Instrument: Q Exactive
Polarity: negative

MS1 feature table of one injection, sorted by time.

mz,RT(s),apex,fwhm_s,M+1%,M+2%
362.042,545,9.3e4,7,-,-
370.061,545,9.0e4,4,-,-
421.063,545,8.8e4,6,-,-
429.049,545,8.5e4,6,-,-
251.078,545,7.5e4,15,-,-
356.032,545,7.1e4,12,-,-
256.237,545,7.0e4,30,-,-
397.063,545,6.8e4,6,-,-
388.034,545,6.8e4,7,-,-
436.081,545,6.5e4,4,-,-
367.029,545,6.3e4,18,-,-
327.017,545,5.8e4,4,-,-
692.117,545,5.8e4,10,-,-
388.071,545,5.5e4,12,-,-
421.044,545,5.2e4,4,-,-
367.034,545,5.2e4,6,-,-
366.866,545,5.2e4,7,-,-
378.049,545,5.2e4,19,-,-
361.023,546,5.1e5,7,10,-
390.049,546,4.2e5,11,23,-
348.063,546,4.1e5,8,-,-
662.105,546,3.1e5,10,-,-
389.034,546,1.6e5,8,-,-
367.077,546,6.8e4,7,-,-
402.050,546,5.2e4,9,-,-
201.021,547,6.2e5,7,-,-
694.134,547,3.7e5,16,33,23
374.054,547,3.6e5,13,-,-
201.041,547,2.7e5,6,-,-
347.027,547,2.4e5,14,-,-
449.075,547,2.2e5,7,8,-
372.040,547,1.3e5,7,-,-
276.037,547,1.2e5,4,-,-
524.082,547,1.1e5,11,15,-
371.084,547,1.0e5,9,-,-
405.049,547,9.7e4,19,-,-
291.084,547,9.2e4,4,-,-
587.049,547,9.2e4,3,-,-
460.077,547,9.1e4,4,-,-
417.045,547,9.0e4,6,-,-
448.080,547,7.7e4,4,-,-
288.976,547,7.5e4,4,-,-
391.013,547,7.3e4,4,-,-
517.065,548,6.0e4,9,-,-
445.081,548,5.2e4,12,-,-
124.007,548,5.5e5,9,-,-
86.000,548,5.5e5,6,-,-
350.063,548,2.9e5,7,-,-
360.027,548,2.2e5,6,-,-
277.057,548,2.1e5,26,-,-
238.979,548,1.9e5,21,-,-
373.027,548,1.7e5,3,-,-
435.079,548,1.6e5,19,-,-
394.065,548,1.6e5,7,-,-
477.069,548,1.6e5,4,-,-
390.999,548,1.5e5,6,-,-
551.071,548,1.3e5,11,-,-
479.086,548,1.3e5,12,-,-
522.088,549,4.5e5,11,-,-
544.067,549,5.9e4,32,-,-
567.032,549,5.6e4,13,-,-
523.091,550,2.9e5,4,-,-
386.113,550,2.1e5,20,-,-
663.106,550,1.9e5,9,-,-
300.040,551,3.0e5,7,-,-
361.057,551,3.4e5,4,-,-
407.043,551,2.8e5,4,-,-
322.021,551,2.1e5,4,-,-
233.031,553,2.9e5,4,-,-
392.037,554,3.9e5,19,-,-
357.028,556,3.9e5,4,-,-
589.049,557,4.9e4,19,-,-
157.015,557,5.8e5,9,-,-
350.050,557,5.5e5,22,-,-
350.884,557,4.8e5,12,-,-
375.015,557,4.0e5,4,-,-
335.008,557,3.1e5,4,-,-
394.975,558,5.6e4,29,-,-
415.081,558,4.9e4,10,-,-
571.055,558,4.3e5,18,-,-
293.051,558,3.8e5,4,-,-
533.059,560,1.4e5,20,-,-
587.029,560,4.9e4,25,-,-
131.046,560,6.4e5,10,-,-
231.062,560,4.4e5,6,-,-
311.061,560,3.9e5,4,-,-
390.018,561,6.1e4,29,-,-
350.105,561,5.6e4,12,-,-
551.036,563,7.5e4,25,-,-
452.981,563,5.9e4,22,-,-
577.033,563,5.5e4,22,-,-
339.058,563,5.1e5,4,-,-
72.993,563,5.0e5,9,-,-
550.061,563,2.9e5,4,-,-
352.038,564,6.8e4,22,-,-
254.006,564,4.7e4,12,-,-
438.024,564,4.7e4,31,-,-
390.049,564,4.8e5,4,-,-
350.062,564,4.6e5,6,-,-
549.058,564,4.6e5,25,-,-
535.075,564,4.4e5,29,-,-
88.012,564,4.0e5,22,-,-
337.042,564,2.9e5,4,-,-
455.086,566,6.2e5,13,-,-
261.062,566,3.8e5,4,-,-
300.040,566,3.1e5,4,-,-
372.031,566,2.9e5,4,-,-
419.010,567,1.2e5,23,-,-
394.018,567,1.2e5,23,-,-
542.065,567,6.9e4,29,-,-
292.068,567,5.0e4,20,-,-
381.025,568,8.8e4,26,-,-
565.038,570,1.4e5,22,-,-
456.089,570,8.6e4,13,-,-
536.079,570,8.1e4,31,-,-
572.059,570,6.4e4,22,-,-
348.063,570,6.1e5,12,-,-
136.033,570,5.6e5,15,-,-
421.044,570,2.4e5,4,-,-
359.074,571,4.9e4,15,-,-
543.060,572,3.2e5,16,-,-
441.070,572,2.9e5,6,-,-
304.068,572,2.5e5,4,-,-
361.059,572,2.4e5,12,-,-
557.059,572,2.3e5,4,11,-
423.059,572,1.8e5,4,-,-
359.021,573,1.4e5,34,-,-
359.067,573,1.4e5,34,-,-
190.036,573,6.0e5,32,-,-
255.233,573,3.2e5,315,-,-
308.073,573,2.7e5,4,-,-
373.028,573,2.3e5,9,-,-
364.042,573,2.0e5,20,-,-
534.079,574,1.1e5,28,-,-
482.109,574,8.4e4,12,-,-
328.059,574,8.3e4,13,-,-
315.013,574,5.6e4,10,-,-
379.070,574,5.1e4,7,-,-
142.999,575,4.7e5,26,-,-
307.081,575,4.7e5,11,-,-
254.992,575,4.6e5,9,-,-
116.983,575,4.1e5,49,-,-
337.042,575,3.2e5,24,-,-
551.070,575,2.0e5,6,-,-
421.080,575,1.8e5,32,-,-
454.089,575,1.6e5,19,-,-
348.048,575,1.6e5,4,-,-
366.040,575,1.4e5,6,-,-
412.063,576,5.1e4,10,-,-
407.064,576,3.9e5,20,-,-
197.007,576,2.9e5,24,-,-
346.047,576,2.6e5,9,-,-
231.063,576,2.1e5,4,-,-
370.060,576,1.6e5,4,-,-
402.050,576,1.3e5,4,-,-
397.070,576,1.3e5,7,-,-
390.081,577,5.5e5,9,9,-
309.081,577,8.2e4,25,-,-
408.060,577,6.2e5,15,-,-
201.022,577,5.6e5,25,-,-
74.025,577,4.8e5,22,-,-
321.047,577,1.9e5,10,-,-
362.050,577,1.7e5,6,-,-
436.025,577,1.6e5,4,-,-
277.145,577,1.6e5,4,-,-
317.016,577,1.5e5,9,-,-
504.092,577,1.4e5,10,-,-
279.053,579,1.3e5,6,-,-
372.039,579,2.4e5,21,-,-
123.902,579,2.3e5,6,-,-
377.043,579,2.2e5,24,-,-
265.020,579,2.2e5,4,-,-
265.057,579,1.8e5,21,-,-
233.031,579,1.6e5,6,-,-
287.053,579,1.5e5,4,-,-
395.054,579,1.4e5,7,-,-
306.056,579,9.5e4,18,-,-
355.053,580,1.9e5,7,-,-
665.178,580,1.5e5,12,19,-
425.086,580,1.4e5,4,-,-
293.176,580,1.0e5,4,-,-
332.063,580,1.0e5,13,-,-
309.047,580,9.8e4,4,-,-
409.063,582,5.2e4,26,-,-
358.092,582,3.5e5,16,12,-
344.061,582,2.1e5,13,34,-
489.070,582,1.7e5,11,-,-
327.034,582,1.6e5,4,-,-
507.080,582,1.4e5,13,-,-
390.999,582,1.3e5,16,-,-
362.027,582,1.2e5,9,-,-
573.148,582,1.1e5,4,-,-
454.102,582,9.5e4,4,-,-
533.115,582,9.0e4,7,-,-
290.051,582,7.6e4,4,-,-
121.030,583,3.9e5,113,-,-
732.140,583,2.7e5,12,-,-
318.052,583,2.2e5,16,-,-
505.144,583,2.1e5,9,-,-
317.033,583,2.0e5,16,-,-
98.967,583,1.8e5,30,-,-
228.999,583,1.4e5,15,-,-
367.077,583,1.3e5,25,-,-
322.079,583,1.2e5,4,-,-
409.099,583,1.0e5,15,-,-
324.066,583,9.5e4,4,-,-
276.073,583,9.4e4,7,-,-
315.082,583,8.9e4,6,-,-
308.081,583,8.4e4,4,-,-
479.085,583,7.9e4,4,-,-
556.107,583,7.6e4,18,-,-
280.036,583,7.5e4,4,-,-
410.103,583,6.7e4,6,-,-
193.024,585,4.5e5,59,-,-
78.959,585,3.6e5,13,-,-
130.015,585,2.7e5,27,-,-
717.193,585,2.5e5,10,-,-
175.003,585,2.2e5,6,-,-
152.012,585,2.0e5,12,-,-
88.012,585,1.7e5,18,-,-
320.063,585,1.4e5,9,-,-
116.035,585,1.4e5,30,-,-
142.015,585,1.2e5,15,-,-
84.009,585,1.2e5,76,-,-
340.062,585,9.2e4,7,-,-
100.041,585,8.7e4,6,-,-
481.083,585,8.1e4,4,-,-
261.026,585,7.9e4,14,-,-
230.067,585,7.3e4,4,-,-
366.069,585,7.0e4,16,-,-
688.216,585,7.0e4,4,-,-
247.046,585,6.9e4,6,-,-
249.025,585,6.2e4,4,-,-
415.054,585,6.0e4,4,-,-
272.089,585,5.6e4,4,-,-
329.113,586,3.5e5,9,-,-
232.083,586,6.2e4,6,-,-
88.004,586,4.1e5,71,-,-
168.044,586,3.8e5,18,-,-
129.039,586,3.8e5,15,-,-
175.050,586,3.0e5,12,-,-
193.036,586,3.0e5,15,-,-
122.985,586,2.1e5,16,-,-
242.080,586,1.5e5,16,-,-
320.052,586,1.5e5,15,-,-
894.230,586,1.5e5,9,-,-
80.965,586,1.4e5,81,-,-
139.004,586,1.3e5,10,-,-
149.046,586,1.3e5,15,-,-
438.071,586,8.0e4,28,-,-
263.041,586,7.6e4,7,-,-
551.121,586,6.5e4,18,-,-
258.062,586,6.3e4,4,-,-
313.038,586,6.1e4,7,-,-
344.049,586,5.8e4,13,-,-
366.867,586,5.6e4,15,-,-
392.097,586,5.6e4,13,-,-
316.037,586,5.2e4,12,-,-
281.051,586,5.1e4,4,-,-
367.072,587,6.6e4,26,-,-
175.089,588,6.4e5,7,-,-
168.028,588,2.6e5,12,-,-
367.029,588,1.6e5,23,-,-
407.046,588,1.4e5,6,-,-
341.074,588,1.1e5,9,-,-
388.071,588,9.6e4,4,-,-
374.087,588,9.3e4,18,-,-
460.078,588,9.0e4,4,-,-
235.046,588,8.0e4,7,-,-
256.237,588,7.6e4,6,-,-
536.102,588,6.6e4,4,-,-
249.062,588,6.4e4,4,-,-
371.043,588,6.2e4,21,-,-
345.046,588,6.0e4,4,-,-
330.116,588,5.7e4,6,-,-
367.034,589,6.7e4,29,-,-
88.988,589,2.4e5,40,-,-
102.020,589,1.6e5,13,-,-
143.108,589,1.6e5,90,-,-
190.950,589,1.2e5,42,-,-
240.052,589,9.1e4,8,-,-
257.042,589,8.2e4,10,-,-
275.052,589,6.9e4,4,-,-
406.094,589,6.2e4,4,-,-
230.031,589,6.2e4,4,-,-
233.155,589,5.7e4,4,-,-
339.058,590,3.6e5,26,-,-
261.073,591,6.2e5,12,14,-
130.051,591,3.1e5,18,-,-
327.034,591,1.4e5,9,7,-
389.034,591,1.3e5,31,-,-
191.089,591,1.1e5,9,-,-
237.125,591,8.1e4,85,-,-
230.987,591,7.7e4,7,-,-
343.092,591,7.1e4,9,-,-
373.026,591,5.0e4,6,-,-
242.176,591,4.9e4,6,-,-
533.138,591,4.9e4,4,-,-
367.235,591,4.8e4,4,-,-
550.118,592,3.6e5,14,-,-
123.902,592,2.6e5,21,-,-
278.999,592,2.4e5,19,-,-
166.055,592,2.1e5,94,-,-
350.074,592,2.0e5,10,-,-
238.979,592,1.6e5,12,-,-
409.009,592,1.5e5,9,-,-
300.050,592,1.0e5,11,-,-
143.072,592,1.0e5,43,-,-
115.077,592,1.0e5,9,-,-
566.115,592,9.4e4,12,-,-
334.126,592,7.5e4,12,-,-
221.031,592,6.8e4,3,-,-
344.980,592,5.8e4,4,-,-
364.053,592,5.5e4,7,-,-
228.065,592,4.9e4,3,-,-
568.130,593,2.1e5,18,-,-
98.025,594,2.2e5,190,-,-
461.075,594,1.7e5,34,-,-
206.031,594,1.1e5,15,-,-
205.036,594,1.1e5,18,-,-
200.025,594,9.8e4,12,-,-
159.066,594,6.9e4,13,-,-
272.089,594,5.8e4,6,-,-
387.068,595,4.5e5,54,-,-
530.105,595,1.9e5,9,23,-
189.004,595,1.2e5,22,-,-
118.999,595,1.1e5,30,-,-
363.057,595,8.6e4,15,-,-
138.020,595,7.8e4,21,-,-
453.016,595,5.4e4,30,-,-
321.088,595,5.4e4,5,-,-
369.021,597,2.0e5,12,-,-
360.027,597,2.0e5,22,-,-
706.142,597,1.8e5,10,-,-
175.004,597,1.5e5,10,-,-
96.009,597,1.1e5,15,-,-
273.025,597,6.5e4,3,-,-
337.090,597,6.5e4,4,-,-
385.089,597,6.3e4,50,-,-
478.091,597,5.7e4,13,-,-
394.081,597,5.3e4,7,-,-
129.092,597,5.0e4,6,-,-
211.002,597,4.8e4,6,-,-
435.079,598,3.1e5,15,21,17
382.081,598,8.4e4,21,-,-
433.088,598,5.2e4,9,-,-
321.028,598,4.7e4,24,-,-
526.087,598,1.4e5,8,-,-
354.073,598,1.3e5,10,-,-
88.041,598,9.3e4,15,-,-
493.064,598,8.6e4,12,-,-
425.017,598,7.6e4,12,-,-
364.070,598,6.7e4,21,-,-
135.045,598,6.7e4,19,-,-
444.973,598,6.2e4,4,-,-
288.976,598,5.8e4,12,-,-
269.042,598,5.5e4,15,-,-
272.053,598,5.3e4,9,-,-
174.960,600,8.4e4,13,-,-
144.031,600,8.1e4,49,-,-
370.024,600,7.5e4,12,-,-
354.029,600,6.0e4,12,-,-
541.035,600,5.7e4,13,-,-
134.988,600,4.7e4,6,-,-
558.067,601,1.1e5,12,-,-
380.065,601,5.4e4,25,-,-
78.959,601,5.6e5,13,-,-
379.033,601,2.9e5,21,14,-
377.018,601,2.8e5,30,15,-
537.016,601,2.2e5,10,18,-
371.020,601,2.0e5,10,8,28
702.123,601,2.0e5,9,-,-
355.025,601,1.9e5,11,-,-
406.044,601,1.9e5,20,-,-
274.057,601,1.8e5,10,-,-
248.984,601,1.7e5,12,-,-
515.034,601,1.4e5,7,-,-
113.036,601,1.3e5,84,-,-
302.052,601,1.2e5,12,-,-
698.105,601,1.1e5,9,-,-
388.034,601,1.1e5,17,-,-
351.007,601,1.0e5,7,-,-
231.026,601,9.1e4,16,-,-
387.015,601,8.9e4,6,-,-
439.054,601,8.6e4,12,-,-
402.988,601,8.5e4,9,-,-
709.033,601,7.8e4,7,-,-
122.025,601,7.5e4,19,-,-
538.979,601,7.5e4,8,-,-
421.044,601,7.4e4,12,-,-
557.031,601,7.2e4,9,-,-
376.022,601,6.7e4,16,-,-
418.044,601,6.1e4,12,-,-
754.156,601,5.7e4,9,-,-
546.100,601,5.3e4,16,-,-
229.036,601,5.2e4,6,-,-
422.027,601,5.1e4,15,-,-
386.019,601,5.0e4,7,-,-
123.057,601,4.9e4,6,-,-
165.060,601,4.9e4,6,-,-
